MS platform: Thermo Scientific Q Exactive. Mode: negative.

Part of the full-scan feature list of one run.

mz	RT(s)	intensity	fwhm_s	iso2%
270.798	180	7.8e4	9	-
164.838	180	7.5e4	7	-
154.881	180	6.6e4	9	-
212.929	180	5.9e4	10	-
166.837	180	5.7e4	8	-
157.908	180	5.2e4	4	-
212.839	180	4.8e4	8	-
132.868	180	4.0e4	14	-
209.934	180	2.5e5	10	-
162.842	180	2.0e5	8	-
182.930	180	1.5e5	6	45
166.835	180	7.9e4	7	-
155.911	180	6.8e4	4	-
133.014	180	5.0e4	8	-
195.906	180	4.6e4	33	-
250.982	181	3.4e5	12	-
286.912	181	2.7e5	14	-
164.839	181	2.0e5	7	-
252.979	181	1.2e5	15	-
211.931	181	7.5e4	12	-
266.804	181	7.3e4	8	-
130.061	181	7.0e4	4	-
232.925	182	2.7e5	15	-
116.035	182	4.0e4	42	-
74.962	182	1.7e5	33	-
209.949	182	1.7e5	7	14
102.056	182	5.7e4	50	-
288.909	183	1.0e5	14	-
252.884	183	2.8e5	14	-
189.861	183	6.7e4	11	-
293.029	183	5.4e4	11	-
217.003	183	4.3e4	14	-
254.882	184	2.8e5	15	-
196.994	184	1.2e5	25	-
151.061	184	6.6e4	45	-
236.953	184	5.0e4	20	-
125.900	184	4.1e4	20	-
201.026	184	3.6e4	12	-
118.970	185	8.6e4	20	-
132.921	185	4.5e4	19	-
191.859	185	4.2e4	9	-
296.929	185	4.0e4	13	-
233.924	185	3.6e4	17	-
235.954	186	3.3e5	19	-
156.991	186	1.1e5	27	-
330.862	186	4.1e4	13	-
258.848	186	3.9e4	11	-
142.917	186	2.0e5	15	-
138.876	186	1.3e5	5	-
294.931	186	4.8e4	13	-
263.097	186	4.7e4	26	-
80.940	186	3.6e4	19	-
167.066	187	1.7e5	27	-
166.984	187	1.3e5	19	-
123.902	187	9.3e4	21	-
96.985	187	4.3e4	42	-
118.952	187	3.7e4	22	-
164.072	188	7.8e4	50	-
94.951	188	7.2e4	5	-
198.892	188	7.1e4	16	-
130.040	188	4.5e4	20	-
200.889	188	4.2e4	17	-
158.124	188	2.8e5	4	-
140.919	188	2.1e5	15	-
76.959	188	6.8e4	31	-
142.996	188	4.5e4	17	-
332.860	188	4.1e4	12	-
179.038	189	3.8e5	74	-
116.973	189	2.3e5	24	-
138.876	189	1.2e5	2	-
181.009	189	7.9e4	17	-
149.055	189	7.8e4	44	-
180.926	189	5.7e4	12	-
88.978	189	4.2e4	18	-
313.931	189	3.9e4	15	-
227.087	189	8.0e4	25	-
113.024	189	7.4e4	29	-
143.065	190	4.7e4	13	-
172.958	191	4.2e5	24	-
108.996	191	3.1e5	25	-
95.010	191	8.0e4	16	-
241.073	191	6.6e4	24	-
130.135	191	4.6e4	18	-
154.948	191	2.8e5	25	-
74.024	191	9.2e4	21	-
72.009	191	4.4e4	97	-
157.997	192	4.2e5	3	-
113.022	192	1.4e5	16	-
130.061	192	1.1e5	17	-
120.017	192	7.9e4	38	-
100.986	192	6.3e4	18	-
232.979	192	4.3e4	24	-
278.001	192	7.3e4	15	-
156.965	192	6.3e4	19	-
96.977	193	1.8e5	46	-
169.017	193	6.9e4	26	-
221.067	193	6.6e4	33	-
176.984	193	6.3e4	25	-
173.957	194	4.0e4	23	-
158.082	196	5.7e4	23	-
94.951	197	7.3e4	17	-
180.067	197	4.9e4	78	-
157.053	197	1.8e5	8	-
158.090	197	4.0e4	7	-
163.040	198	3.5e5	25	-
190.087	198	2.0e5	15	-
159.000	198	1.0e5	18	-
86.025	198	8.4e4	46	-
114.936	198	3.6e4	5	-
74.024	199	7.3e4	8	-
218.082	200	8.1e4	27	-
95.010	200	6.9e4	5	-
95.980	200	2.4e5	47	-
122.025	200	5.1e4	36	-
195.089	200	4.0e4	15	-
160.068	201	3.9e5	28	-
159.058	201	2.8e5	28	-
176.072	201	2.7e5	24	-
311.296	201	9.0e4	21	-
200.047	201	5.6e4	42	-
197.020	201	4.4e4	67	-
157.053	202	2.3e5	5	-
143.991	202	1.6e5	21	-
169.041	202	6.6e4	39	-
158.032	202	4.7e4	12	-
215.083	202	6.9e4	24	-
94.951	202	4.8e4	5	-
72.993	202	4.0e4	50	-
87.003	202	3.9e4	8	-
188.018	204	8.2e4	26	-
234.158	204	3.7e4	65	-
361.065	205	6.9e4	14	-
91.030	205	5.4e4	3	-
188.952	205	5.2e4	13	-
120.057	205	4.6e4	2	-
309.280	205	4.3e4	43	-
132.057	205	3.7e4	5	-
130.019	205	4.1e4	16	-
157.077	205	3.7e4	24	-
156.046	206	1.2e5	25	-
74.024	207	6.3e4	32	-
257.240	207	5.3e4	4	-
138.020	207	3.6e5	144	-
132.045	207	1.2e5	51	-
145.042	207	5.9e4	20	-
130.113	207	3.9e4	25	-
283.415	208	5.3e4	12	-
293.180	208	1.1e5	9	-
169.077	208	9.1e4	24	-
146.052	208	5.8e4	25	-
297.280	208	3.8e4	44	-
248.998	209	1.3e5	12	-
158.039	209	7.0e4	5	-
447.134	209	6.2e4	10	-
158.090	209	4.7e4	13	-
255.362	210	7.7e4	5	-
156.999	210	7.4e4	71	-
257.240	210	1.0e5	4	-
255.102	210	1.0e5	3	-
130.059	211	1.3e5	25	-
267.233	211	1.7e5	40	-
280.236	211	7.2e4	19	-
190.051	211	3.8e4	19	-
442.333	212	6.5e4	13	-
221.082	212	4.3e4	10	-
234.982	212	4.3e4	14	-
337.312	212	4.3e4	43	-
120.045	213	7.9e4	20	-
194.082	213	3.7e4	67	-
164.035	213	3.4e5	13	-
92.051	213	1.4e5	12	-
255.364	214	1.4e5	13	-
314.130	214	7.3e4	23	-
268.236	214	3.9e4	16	-
279.233	214	3.0e5	28	-
414.302	214	1.0e5	14	-
397.333	214	4.5e4	24	-
316.880	214	4.5e4	30	-
425.364	214	4.2e4	14	-
211.036	215	6.8e4	23	-
94.951	215	5.5e4	32	-
144.100	215	9.6e4	5	-
315.254	217	7.9e4	15	-
181.941	217	4.2e4	10	-
96.009	217	3.7e4	142	-
92.025	217	5.9e4	15	-
257.240	218	1.6e5	12	-
165.041	218	8.7e4	15	-
186.104	219	1.5e5	67	-
159.129	219	4.6e4	13	-
95.010	219	4.3e4	26	-
264.009	220	1.8e5	12	-
239.202	220	1.2e5	32	-
236.106	220	9.5e4	14	-
329.153	220	7.3e4	12	-
137.987	220	6.0e4	30	-
311.912	220	5.9e4	33	-
369.301	220	4.4e4	21	-
277.181	220	3.8e4	21	-
312.909	221	2.3e5	35	41
221.155	221	7.1e4	24	-
300.968	221	5.1e4	38	-
259.921	221	4.3e4	25	-
249.052	221	3.4e5	18	-
331.919	222	6.5e4	27	-
214.055	223	1.0e5	24	-
119.035	223	4.4e4	4	-
158.124	223	4.0e5	5	-
118.030	223	1.5e5	30	-
181.018	224	9.2e4	36	-
90.035	224	5.0e4	17	-
157.999	224	3.0e5	2	-
332.916	226	1.3e5	25	-
133.077	226	4.1e4	53	-
122.025	226	3.8e4	73	-
419.329	226	3.6e4	37	-
115.007	227	8.6e4	51	-
258.921	228	2.4e5	31	-
179.035	228	1.2e5	27	-
191.108	228	9.9e4	44	-
105.979	228	8.1e4	18	-
329.923	228	7.7e4	27	-
158.956	228	6.5e4	41	-
257.925	228	6.4e4	31	-
197.097	228	4.0e4	77	-
117.004	228	3.8e4	19	-
158.125	229	3.4e5	10	-
341.270	229	4.2e4	24	-
213.186	230	1.9e5	24	-
248.973	230	1.8e5	81	-
225.186	230	1.3e5	26	-
134.025	230	1.1e5	30	-
181.077	230	7.9e4	13	-
153.031	230	4.6e4	29	-
107.050	231	8.1e4	23	-
313.079	231	5.2e4	22	-
148.953	231	1.3e5	80	-
257.240	231	7.8e4	14	-
149.969	231	3.7e4	16	-
98.949	232	2.7e5	21	-
121.944	232	1.5e5	67	-
160.954	232	6.0e4	40	-
158.124	232	2.9e5	13	-
401.088	232	9.1e4	16	-
396.349	233	1.6e5	29	-
223.029	233	1.1e5	34	-
276.932	233	9.9e4	34	-
213.015	233	7.7e4	37	-
214.109	233	7.3e4	15	-
183.066	233	7.0e4	34	-
391.289	233	6.4e4	25	-
339.928	233	5.3e4	13	-
298.247	233	4.7e4	18	-
183.041	233	3.9e4	8	-
241.073	234	1.7e5	5	-
239.060	234	1.2e5	28	-
205.160	234	9.5e4	31	-
145.087	234	7.1e4	15	-
683.584	234	4.8e4	46	-
136.049	234	7.2e4	20	-
119.947	235	4.2e5	67	-
182.046	235	9.8e4	7	-
381.374	236	4.3e4	36	-
180.030	237	4.0e4	44	-
163.113	237	3.7e4	20	-
165.041	237	1.3e5	23	-
141.011	237	8.2e4	32	-
328.110	237	4.9e4	12	-
87.003	237	4.6e4	28	-
162.056	238	2.2e5	16	-
367.358	238	9.3e4	45	-
218.094	238	9.2e4	34	-
330.919	238	2.9e5	27	-
297.244	238	2.4e5	20	-
110.976	238	1.2e5	25	-
108.022	238	6.7e4	21	-
339.327	238	4.3e4	47	-
182.989	238	3.8e4	60	-
140.986	238	3.6e4	45	-
81.046	239	1.6e5	52	-
143.062	239	7.2e4	16	-
279.164	239	6.6e4	25	-
249.088	239	6.0e4	8	-
321.211	239	4.5e4	23	-
213.964	239	4.4e4	19	-
159.056	240	4.0e5	19	-
100.946	240	9.5e4	21	-
99.008	240	6.2e4	44	-
147.012	240	5.6e4	18	-
337.206	240	4.2e4	17	-
133.992	240	4.0e4	29	-
187.007	240	4.0e4	16	-
95.976	240	4.0e4	56	-
106.981	240	3.7e4	11	-
185.155	240	1.8e5	15	-
421.227	240	1.6e5	30	-
173.004	240	1.3e5	6	-
132.082	240	1.3e5	12	-
187.098	240	9.5e4	21	-
248.080	240	8.4e4	16	-
161.036	240	6.4e4	16	-
108.046	240	6.0e4	17	-
96.960	240	6.0e4	30	-
152.002	240	4.8e4	12	-
166.051	241	3.2e5	7	-
293.180	241	1.6e5	20	-
136.040	241	1.5e5	10	-
309.175	241	1.1e5	22	-
203.083	241	9.3e4	12	-
181.992	241	8.0e4	18	-
191.980	241	7.7e4	7	-
300.115	241	6.2e4	7	-
353.201	241	6.0e4	20	-
248.034	241	5.8e4	8	-
135.945	241	5.5e4	7	-
241.039	241	5.4e4	5	-
167.035	241	4.9e4	17	-
217.062	242	3.9e5	6	-
146.025	242	3.8e5	31	-
173.072	242	2.8e5	5	-
393.278	242	2.8e5	6	27
327.077	242	2.3e5	9	-
365.247	242	2.0e5	8	52
84.009	242	1.6e5	9	-
97.965	242	1.4e5	9	-
372.304	242	1.0e5	7	-
295.228	242	9.9e4	9	-
157.999	242	8.3e4	9	-
131.071	242	6.1e4	21	-
319.241	242	5.9e4	5	-
146.032	242	5.4e4	22	-
212.129	242	5.3e4	4	-
201.104	242	5.2e4	5	-
150.056	242	5.2e4	15	-
158.028	242	5.0e4	4	-
255.197	242	4.9e4	10	-
196.025	242	4.9e4	28	-
463.284	242	4.1e4	6	-
141.046	242	4.0e4	23	-
170.051	242	3.9e4	22	-
254.023	244	3.7e5	4	-
146.061	244	3.5e5	6	-
162.020	244	2.5e5	7	-
333.092	244	2.4e5	6	-
93.035	244	2.4e5	15	-
165.019	244	1.5e5	7	-
149.061	244	1.3e5	7	-
299.260	244	1.1e5	8	-
131.038	244	1.0e5	6	-
144.035	244	9.7e4	6	-
227.166	244	6.9e4	6	-
291.210	244	5.9e4	6	-
241.181	244	5.4e4	6	-
118.066	244	5.3e4	11	-
117.983	244	5.0e4	18	-
253.145	244	4.8e4	6	-
279.161	244	4.6e4	6	-
189.067	244	4.5e4	12	-
267.197	244	3.8e4	6	-
219.078	245	3.6e5	7	-
329.483	245	3.6e5	7	-
248.980	245	3.6e5	7	-
301.983	245	3.2e5	7	-
123.949	245	3.2e5	9	-
164.036	245	3.1e5	7	-
125.946	245	3.0e5	9	-
328.485	245	2.8e5	7	-
255.055	245	2.8e5	6	-
330.482	245	2.8e5	7	-
116.051	245	2.3e5	7	-
250.977	245	2.2e5	7	-
462.990	245	2.2e5	7	-
214.072	245	2.2e5	4	-
195.089	245	2.2e5	6	-
355.985	245	2.2e5	6	-
303.980	245	2.2e5	7	-
354.987	245	2.1e5	6	-
246.983	245	2.0e5	7	-
356.984	245	1.9e5	7	-
106.923	245	1.8e5	7	-
331.480	245	1.8e5	6	-
233.003	245	1.7e5	6	-
108.920	245	1.7e5	7	-
229.044	245	1.7e5	6	-
250.049	245	1.5e5	4	-
464.987	245	1.5e5	7	-
271.228	245	1.5e5	6	-
460.993	245	1.5e5	7	-
188.036	245	1.4e5	6	-
299.986	245	1.4e5	7	-
327.486	245	1.4e5	6	-
409.093	245	1.2e5	6	-
158.127	245	1.1e5	9	-
766.540	245	1.1e5	7	-
165.056	245	9.4e4	8	-
305.977	245	9.4e4	7	-
243.028	245	9.4e4	4	-
409.987	245	9.3e4	7	-
257.052	245	8.7e4	7	-
128.072	245	8.3e4	7	-
